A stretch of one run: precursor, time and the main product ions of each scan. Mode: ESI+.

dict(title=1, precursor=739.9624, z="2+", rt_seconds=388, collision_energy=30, MZ=np.array([306.2794,307.2630,309.2787,393.2087,437.2349,481.2622,743.4932,1155.6350,1156.6384,1199.6610,1200.6624,1241.7612,1461.8868,1462.8861]), height=np.array([80.5,53.0,13.3,9.2,8.8,9.0,10.1,100.0,43.0,62.5,27.0,9.1,18.5,11.2]))

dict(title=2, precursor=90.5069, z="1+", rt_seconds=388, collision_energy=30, MZ=np.array([43.6568,45.0530]), height=np.array([58.8,100.0]))

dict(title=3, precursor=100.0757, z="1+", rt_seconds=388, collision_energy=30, MZ=np.array([59.0604,100.0757]), height=np.array([3.6,100.0]))

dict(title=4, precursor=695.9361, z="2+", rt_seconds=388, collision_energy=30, MZ=np.array([307.2634,308.2668,309.2785,353.2661,354.2702,355.2733,678.6430,1067.5828,1068.5851,1111.6102,1112.6128,1197.7341,1373.8408,1374.8407]), height=np.array([45.8,10.3,18.2,9.0,11.6,8.0,12.2,100.0,36.7,77.0,37.4,8.7,27.8,16.8]))

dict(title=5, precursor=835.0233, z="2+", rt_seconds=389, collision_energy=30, MZ=np.array([184.0734,307.2632,349.1833,355.0711,393.2094,437.2353,481.2629,525.2872,1331.7349,1345.7565,1346.7589,1389.7836,1390.7855,1475.9015]), height=np.array([100.0,49.1,8.7,11.7,10.0,12.6,11.9,14.2,9.9,59.5,24.7,23.2,13.7,9.7]))

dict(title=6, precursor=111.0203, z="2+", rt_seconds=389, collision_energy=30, MZ=np.array([69.9936,78.9990,83.9967,88.0043,90.5070,91.0089,91.5047,99.5122,100.5100,111.0202,115.9641,131.5335,133.9746,138.9801]), height=np.array([7.5,40.2,13.7,20.8,100.0,6.1,11.3,51.2,5.0,64.4,10.7,5.1,5.4,7.6]))

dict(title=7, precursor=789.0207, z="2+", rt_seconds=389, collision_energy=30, MZ=np.array([155.0706,177.1124,184.0734,185.0768,186.0775,307.2634,308.2665,309.2788]), height=np.array([2.3,6.0,100.0,7.5,2.4,19.6,4.0,2.7]))

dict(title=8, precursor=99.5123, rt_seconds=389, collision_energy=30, MZ=np.array([52.0074,58.0290,69.0337]), height=np.array([63.1,80.7,100.0]))

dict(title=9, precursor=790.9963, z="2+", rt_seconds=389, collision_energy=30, MZ=np.array([184.0734,185.0769,307.2633,349.1829,393.2102,437.2380,481.2619,525.2870,1243.7008,1257.7035,1258.7072,1301.7311,1302.7336,1387.8634]), height=np.array([100.0,15.7,66.7,11.7,13.1,16.8,18.7,12.9,10.6,85.7,38.0,44.4,24.7,11.9]))

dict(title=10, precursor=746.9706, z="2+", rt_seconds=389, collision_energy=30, MZ=np.array([184.0734,185.0767,299.2586,307.2633,393.2077,437.2350,481.2607,605.5508,1169.6486,1170.6495,1213.6722,1214.6686,1475.9103,1476.9176]), height=np.array([100.0,6.1,3.0,10.8,3.0,4.6,3.0,7.6,16.4,7.3,11.2,4.8,4.5,2.3]))

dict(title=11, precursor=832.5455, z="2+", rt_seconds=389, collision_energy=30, MZ=np.array([155.0702,177.1123,184.0732,221.0844,281.0511,282.2794,299.0625,307.2635,308.2661,321.2795,355.0697,356.0708,651.6525,652.6268]), height=np.array([13.8,33.2,46.6,24.6,16.7,12.1,16.8,100.0,12.4,13.6,46.9,9.9,15.7,50.3]))

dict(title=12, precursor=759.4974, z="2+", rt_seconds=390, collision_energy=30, MZ=np.array([177.1124,184.0735,185.0769,307.2634,308.2651,313.2743,314.2784]), height=np.array([3.5,100.0,6.9,15.1,2.5,6.3,2.1]))

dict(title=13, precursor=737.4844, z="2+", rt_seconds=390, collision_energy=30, MZ=np.array([155.0708,175.0966,177.1122,184.0733,185.0766,195.1221,239.1495,243.1224,245.2263,287.1494,307.2635,308.2662,309.2792,433.2334]), height=np.array([8.6,4.8,18.1,18.2,5.4,6.1,4.6,4.7,5.0,4.5,100.0,15.5,21.4,5.5]))

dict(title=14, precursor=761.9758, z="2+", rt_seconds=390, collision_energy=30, MZ=np.array([184.0734,185.0769,307.2632,457.2327,1199.6615,1200.6608,1243.6864,1244.6917]), height=np.array([100.0,15.5,4.8,2.9,8.1,3.3,4.0,2.0]))

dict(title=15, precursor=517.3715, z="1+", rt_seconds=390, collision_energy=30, MZ=np.array([517.1695,517.3713,517.5286,517.5762]), height=np.array([0.6,100.0,0.8,0.6]))

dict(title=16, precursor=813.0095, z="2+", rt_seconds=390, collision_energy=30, MZ=np.array([184.0735,185.0769,264.2681,305.1569,307.2632,437.2358,481.2645,525.2877,552.5356,553.5414,1301.7314,1302.7314,1345.7548,1346.7581]), height=np.array([100.0,6.0,2.9,2.9,13.2,4.0,3.9,3.8,16.1,3.5,17.4,8.5,9.2,3.6]))

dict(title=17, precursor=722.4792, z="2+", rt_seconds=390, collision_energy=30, MZ=np.array([155.0707,177.1123,184.0734,185.0774,195.1230,239.1489,243.1220,245.2270,287.1491,306.2795,307.2634,308.2658,309.2788,321.2810]), height=np.array([10.7,27.4,61.1,11.0,8.5,8.3,9.6,7.5,7.4,27.9,100.0,15.2,14.5,11.4]))

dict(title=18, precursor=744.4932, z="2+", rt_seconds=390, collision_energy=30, MZ=np.array([155.0703,175.0972,177.1121,184.0735,239.1497,306.2796,307.2631,308.2949,321.2797,603.5353]), height=np.array([2.9,2.0,6.2,100.0,2.4,5.2,19.8,3.7,2.9,24.2]))

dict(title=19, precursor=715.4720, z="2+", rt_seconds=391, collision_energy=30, MZ=np.array([155.0702,177.1126,243.1232,282.2801,283.1751,306.2794,307.2634,308.2663,309.2784,313.2729,331.1768,339.2886,340.2939,575.5058]), height=np.array([8.9,18.7,5.5,6.8,5.7,28.5,100.0,13.0,16.2,19.9,5.5,16.9,6.0,6.7]))

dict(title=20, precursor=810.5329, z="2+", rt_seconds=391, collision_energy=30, MZ=np.array([155.0708,177.1120,184.0734,264.2687,307.2631,308.2659,309.2791,321.2789,552.5316]), height=np.array([2.2,6.2,100.0,7.6,20.9,3.4,2.8,3.1,2.5]))

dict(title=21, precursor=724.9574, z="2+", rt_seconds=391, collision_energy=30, MZ=np.array([207.1024,261.1308,306.2796,307.2628,437.2363,481.2619,552.5349,1111.6084,1125.6238,1126.6299,1169.6473,1170.6470,1431.8818,1432.8774]), height=np.array([15.2,12.6,15.0,66.7,18.3,17.3,28.1,14.2,100.0,35.6,63.9,28.0,27.6,17.2]))

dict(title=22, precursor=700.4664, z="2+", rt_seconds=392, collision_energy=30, MZ=np.array([147.1174,155.0698,177.1122,195.1223,239.1489,245.2270,307.2628,308.2677,309.2795,311.2951,321.2788,337.2747,599.2513,655.3122]), height=np.array([11.2,15.1,31.1,13.3,12.0,9.6,100.0,9.9,12.0,13.7,11.4,11.6,10.2,12.5]))

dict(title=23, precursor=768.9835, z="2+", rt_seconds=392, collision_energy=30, MZ=np.array([177.1124,184.0734,307.2634,309.2773,437.2362,481.2618,627.5356,1199.6591,1213.6775,1214.6720,1257.7039,1258.7001,1519.9320,1520.9282]), height=np.array([6.2,100.0,33.2,7.0,8.7,7.4,7.1,9.2,43.1,18.3,25.0,12.0,11.3,6.4]))

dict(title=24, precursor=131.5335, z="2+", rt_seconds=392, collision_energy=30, MZ=np.array([78.9990,86.0965,88.0043,90.5070,91.0089,91.5047,99.5122,100.0141,100.5099,111.0202,111.5219,112.0179,131.5336,138.9802]), height=np.array([10.4,34.3,10.7,72.8,4.6,9.1,53.5,3.3,6.6,100.0,8.8,12.8,12.7,3.2]))

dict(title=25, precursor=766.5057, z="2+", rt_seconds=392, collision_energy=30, MZ=np.array([155.0699,175.0964,177.1124,184.0733,195.1226,199.0966,239.1491,245.2261,264.2684,287.1482,307.2633,308.2649,309.2784,321.2780]), height=np.array([12.8,7.3,30.3,89.0,6.7,8.1,10.7,9.0,7.0,6.5,100.0,15.7,13.3,13.2]))

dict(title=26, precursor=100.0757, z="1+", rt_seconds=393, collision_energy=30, MZ=np.array([59.0604,100.0757]), height=np.array([3.2,100.0]))

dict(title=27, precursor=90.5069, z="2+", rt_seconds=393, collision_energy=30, MZ=np.array([42.4667,44.0495,45.0529,62.0065,68.3274,72.0808,96.0930,114.0179,116.1022,119.8136,127.5883,139.5050,161.5093,180.6420]), height=np.array([2.9,100.0,3.6,3.3,2.9,4.4,3.2,3.8,3.3,3.5,3.2,3.1,4.2,3.5]))

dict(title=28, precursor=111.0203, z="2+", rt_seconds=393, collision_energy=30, MZ=np.array([69.9936,78.9990,83.9967,88.0042,90.5069,91.0089,91.5047,99.5122,100.0142,111.0202,115.9640,131.5334,133.9748,138.9803]), height=np.array([6.7,39.8,13.3,22.0,100.0,5.1,9.7,60.4,4.4,70.2,10.9,7.9,5.8,7.8]))

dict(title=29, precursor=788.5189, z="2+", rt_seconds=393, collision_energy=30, MZ=np.array([177.1123,184.0734,185.0770,307.2632]), height=np.array([2.5,100.0,7.1,7.3]))

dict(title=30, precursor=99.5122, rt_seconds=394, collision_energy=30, MZ=np.array([42.9054,58.0289,69.0336,82.0649,83.0853]), height=np.array([34.7,95.4,100.0,34.5,59.9]))

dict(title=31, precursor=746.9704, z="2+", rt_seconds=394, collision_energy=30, MZ=np.array([184.0734,185.0770,299.2584,307.2632,309.2783,437.2353,605.5482,1155.6390,1169.6506,1170.6552,1213.6777,1214.6805,1475.9082,1476.9115]), height=np.array([100.0,5.0,3.0,7.2,2.2,2.2,7.2,2.5,11.7,4.8,7.7,3.9,3.0,2.0]))

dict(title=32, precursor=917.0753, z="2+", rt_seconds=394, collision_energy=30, MZ=np.array([309.2788,310.2817,393.2082,437.2366,481.2630,525.2895,569.3138,918.5773,1507.8567,1508.8599,1551.9197,1552.9183,1595.9814,1640.0145]), height=np.array([100.0,19.6,11.2,11.2,16.1,16.7,18.1,27.3,39.9,28.1,15.9,11.0,11.2,11.3]))

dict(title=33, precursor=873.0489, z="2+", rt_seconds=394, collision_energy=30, MZ=np.array([309.2789,310.2805,437.2357,481.2635,525.2891,569.3174,575.5053,599.5030,1419.8040,1420.8066,1421.7916,1463.8715,1464.8699,1507.9342]), height=np.array([100.0,19.0,14.0,19.5,20.2,15.5,23.5,11.1,42.5,27.5,12.6,17.2,11.4,12.5]))

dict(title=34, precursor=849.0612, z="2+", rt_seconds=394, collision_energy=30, MZ=np.array([155.0705,175.0957,177.1120,184.0734,239.1471,283.1744,305.2466,307.2625,309.2788,310.2824,385.2744,668.6442,1652.0193,1652.9966]), height=np.array([5.2,3.2,14.8,9.0,3.6,3.3,6.2,5.2,100.0,18.5,3.9,7.1,8.8,6.9]))

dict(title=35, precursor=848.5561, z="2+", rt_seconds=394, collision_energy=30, MZ=np.array([155.0701,177.1122,184.0736,239.1482,282.2798,283.2814,305.2475,307.2634,309.2790,310.2809,649.6265,667.6447,668.6427,1652.0049]), height=np.array([4.3,16.8,12.9,3.5,5.9,3.6,8.4,5.8,100.0,13.2,4.1,17.3,9.3,6.7]))

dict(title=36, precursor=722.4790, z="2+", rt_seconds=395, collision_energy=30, MZ=np.array([155.0711,175.0965,177.1121,184.0735,185.0768,195.1225,199.0966,239.1494,245.2268,306.2791,307.2633,308.2671,309.2787,321.2794]), height=np.array([13.9,7.8,24.2,91.1,13.7,13.0,8.6,10.0,7.9,38.8,100.0,11.5,26.9,16.5]))

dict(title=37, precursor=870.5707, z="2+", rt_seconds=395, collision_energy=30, MZ=np.array([155.0708,175.0958,177.1122,184.0734,239.1493,283.1749,305.2474,306.2515,307.2628,309.2790,310.2823,311.2943,323.2957,1696.0461]), height=np.array([3.3,3.2,15.2,3.5,2.9,3.8,3.2,2.9,4.1,100.0,12.8,2.4,3.0,4.0]))

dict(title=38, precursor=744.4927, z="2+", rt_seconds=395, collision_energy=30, MZ=np.array([155.0701,177.1123,184.0734,265.2525,299.2570,306.2803,307.2617,308.2993,321.2807,603.5349]), height=np.array([2.2,4.4,100.0,2.3,2.3,5.5,13.0,4.2,3.2,24.1]))

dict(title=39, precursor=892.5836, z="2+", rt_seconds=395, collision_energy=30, MZ=np.array([155.0704,175.0966,177.1123,184.0734,239.1493,283.1742,305.2479,307.2640,309.2789,310.2825,1740.0654]), height=np.array([3.8,2.9,13.8,2.2,2.7,2.1,6.3,2.4,100.0,12.3,2.7]))

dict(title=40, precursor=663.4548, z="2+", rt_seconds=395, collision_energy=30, MZ=np.array([439.2031,495.2658,496.2694,551.3286,552.3317,607.3913,663.4488]), height=np.array([13.1,100.0,5.7,74.4,4.9,22.8,4.4]))

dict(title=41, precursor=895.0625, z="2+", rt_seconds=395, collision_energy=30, MZ=np.array([309.2787,310.2831,393.2108,437.2350,481.2615,525.2882,569.3108,1463.8291,1464.8323,1507.8844,1508.9014,1551.9647,1595.9832,1640.0270]), height=np.array([100.0,17.9,10.6,11.4,14.1,18.4,15.7,49.4,27.2,18.8,10.1,12.5,11.1,8.9]))

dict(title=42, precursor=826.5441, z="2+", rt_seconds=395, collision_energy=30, MZ=np.array([175.0965,177.1123,184.0735,239.1487,262.2517,283.1749,305.2467,306.2493,307.2608,309.2789,310.2825,323.2942,646.6136,1607.9828]), height=np.array([3.9,16.9,23.6,3.4,5.7,3.4,3.5,3.7,6.4,100.0,14.3,7.7,6.5,5.8]))

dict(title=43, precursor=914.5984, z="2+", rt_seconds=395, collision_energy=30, MZ=np.array([155.0710,175.0971,177.1122,239.1494,283.1765,305.2472,306.2496,307.2615,309.2790,310.2828,311.2950,327.2019,832.4962,1784.0680]), height=np.array([2.8,2.4,13.4,2.1,2.8,4.1,2.8,2.9,100.0,12.5,3.3,2.5,2.6,3.5]))

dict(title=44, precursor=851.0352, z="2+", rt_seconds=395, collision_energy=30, MZ=np.array([184.0733,309.2788,310.2824,393.2098,437.2366,481.2634,525.2880,569.3087,1375.7722,1376.7720,1419.8408,1420.8405,1463.9042,1507.9349]), height=np.array([15.7,100.0,17.8,11.2,12.7,17.4,17.6,12.0,54.9,28.2,19.5,11.3,13.2,13.7]))

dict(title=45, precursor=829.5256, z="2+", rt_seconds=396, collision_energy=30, MZ=np.array([184.0731,309.2789,310.2820,437.2364,481.2645,525.2912,829.5333,1331.7488,1332.7479,1333.7513,1375.8104,1376.8143,1419.8890,1463.9103]), height=np.array([8.7,42.3,8.4,6.8,8.0,8.1,100.0,20.6,13.4,4.8,7.7,5.4,4.9,5.4]))

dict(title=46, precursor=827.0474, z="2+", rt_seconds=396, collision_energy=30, MZ=np.array([155.0704,177.1122,184.0735,239.1486,262.2534,264.2689,307.2605,309.2789,310.2823,311.2910,323.2936,646.6133,1607.9801,1608.9869]), height=np.array([3.8,15.9,12.7,3.6,4.7,3.8,4.2,100.0,18.8,3.9,4.5,5.1,4.9,3.5]))

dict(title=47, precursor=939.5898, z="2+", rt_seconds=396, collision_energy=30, MZ=np.array([309.2790,310.2822,393.2088,437.2370,481.2621,525.2881,569.3144,1551.8851,1552.8840,1553.8882,1595.9517,1596.9420,1641.0001,1684.0458]), height=np.array([100.0,20.3,10.5,10.1,11.5,13.6,12.6,40.3,31.5,12.2,13.8,11.7,7.8,8.8]))

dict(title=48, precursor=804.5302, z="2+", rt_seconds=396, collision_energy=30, MZ=np.array([155.0705,177.1123,184.0733,282.2793,283.1753,300.2906,305.2476,307.2635,309.2789,310.2820,622.6110,623.6169,624.6010,1563.9518]), height=np.array([3.7,13.1,23.7,9.5,3.8,6.4,5.9,5.8,100.0,12.9,4.2,23.0,21.9,4.7]))

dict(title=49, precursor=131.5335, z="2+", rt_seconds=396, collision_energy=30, MZ=np.array([78.9990,86.0965,88.0043,90.5070,91.0088,91.5047,99.5122,100.0141,100.5099,111.0202,111.5219,112.0179,131.5335,138.9801]), height=np.array([10.0,34.1,10.8,72.1,3.9,9.6,53.9,3.7,6.7,100.0,9.4,13.6,13.8,3.3]))

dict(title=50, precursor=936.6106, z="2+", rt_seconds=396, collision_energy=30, MZ=np.array([155.0703,175.0958,177.1122,239.1495,283.1740,305.2480,309.2790,310.2825,854.5110,936.6137]), height=np.array([3.5,2.8,14.0,2.2,2.9,6.6,100.0,12.2,3.2,10.8]))

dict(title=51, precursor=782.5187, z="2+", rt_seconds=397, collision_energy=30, MZ=np.array([177.1125,184.0734,239.1492,243.1212,264.2690,306.2491,307.2628,309.2790,310.2821,323.2947,327.1985,331.1730,599.4958,1519.9379]), height=np.array([16.8,76.6,4.6,3.4,13.7,3.6,7.7,100.0,15.8,6.0,3.4,3.2,5.5,5.3]))

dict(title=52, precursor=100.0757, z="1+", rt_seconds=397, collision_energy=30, MZ=np.array([59.0604,100.0757]), height=np.array([3.4,100.0]))

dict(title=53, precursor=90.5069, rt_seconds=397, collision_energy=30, MZ=np.array([44.0495,72.0807,88.0046]), height=np.array([100.0,4.6,3.6]))

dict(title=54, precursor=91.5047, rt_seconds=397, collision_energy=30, MZ=np.array([44.0496,57.9044,64.3220]), height=np.array([100.0,70.3,66.7]))

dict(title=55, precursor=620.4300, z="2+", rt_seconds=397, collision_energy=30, MZ=np.array([131.0703,133.0860,155.0700,177.1124,216.1383,264.2678,309.2788,311.2946,312.2980,527.4854,601.5168,602.4570,604.4734,605.4763]), height=np.array([2.7,23.0,4.5,5.6,2.4,5.6,4.8,100.0,14.9,2.2,2.1,5.0,7.1,17.3]))

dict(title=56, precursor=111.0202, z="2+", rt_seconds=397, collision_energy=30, MZ=np.array([69.9936,78.9990,83.9968,88.0043,90.5070,91.0090,91.5046,99.5122,100.5098,111.0202,115.9641,131.5336,133.9747,138.9801]), height=np.array([6.2,37.0,13.6,22.2,100.0,5.2,9.0,56.9,4.0,68.7,11.2,6.6,6.4,7.5]))

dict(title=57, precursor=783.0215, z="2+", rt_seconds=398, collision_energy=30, MZ=np.array([155.0704,177.1122,184.0733,239.1499,264.2692,283.1753,306.2509,307.2636,309.2786,310.2824,311.2890,323.2943,599.4990,1519.9169]), height=np.array([3.5,13.7,68.2,3.7,11.7,3.7,2.8,4.0,100.0,18.6,2.9,5.9,3.3,2.6]))

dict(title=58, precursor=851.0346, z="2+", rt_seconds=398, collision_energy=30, MZ=np.array([309.2790,310.2826,349.1836,437.2363,481.2633,525.2890,569.3138,1375.7729,1376.7701,1377.7705,1419.8219,1420.8287,1463.9067,1507.9330]), height=np.array([100.0,19.5,8.5,11.0,16.6,15.8,10.5,49.0,34.3,10.2,19.3,12.5,11.6,10.0]))

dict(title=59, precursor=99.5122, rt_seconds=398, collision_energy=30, MZ=np.array([41.0288,58.0290,69.0335,83.0853]), height=np.array([29.8,67.5,100.0,31.1]))

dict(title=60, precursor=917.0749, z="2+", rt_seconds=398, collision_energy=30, MZ=np.array([309.2788,310.2824,393.2092,437.2360,481.2626,525.2877,569.3146,918.5834,1507.8524,1508.8568,1509.8464,1551.9087,1552.9175,1595.9897]), height=np.array([100.0,20.5,8.5,10.0,12.6,13.7,11.7,18.6,43.2,35.7,10.5,15.2,12.0,8.2]))

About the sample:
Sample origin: Lacticaseibacillus casei
Acquired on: Thermo Orbitrap Exploris 120
Run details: material: bacterial cells; genotype: wild type; treatment: hydrogen peroxide oxidative stress; dose: 1.5 mM; method: positive ion mode, reversed phase; medium: MRS; time: 2 hours
Study: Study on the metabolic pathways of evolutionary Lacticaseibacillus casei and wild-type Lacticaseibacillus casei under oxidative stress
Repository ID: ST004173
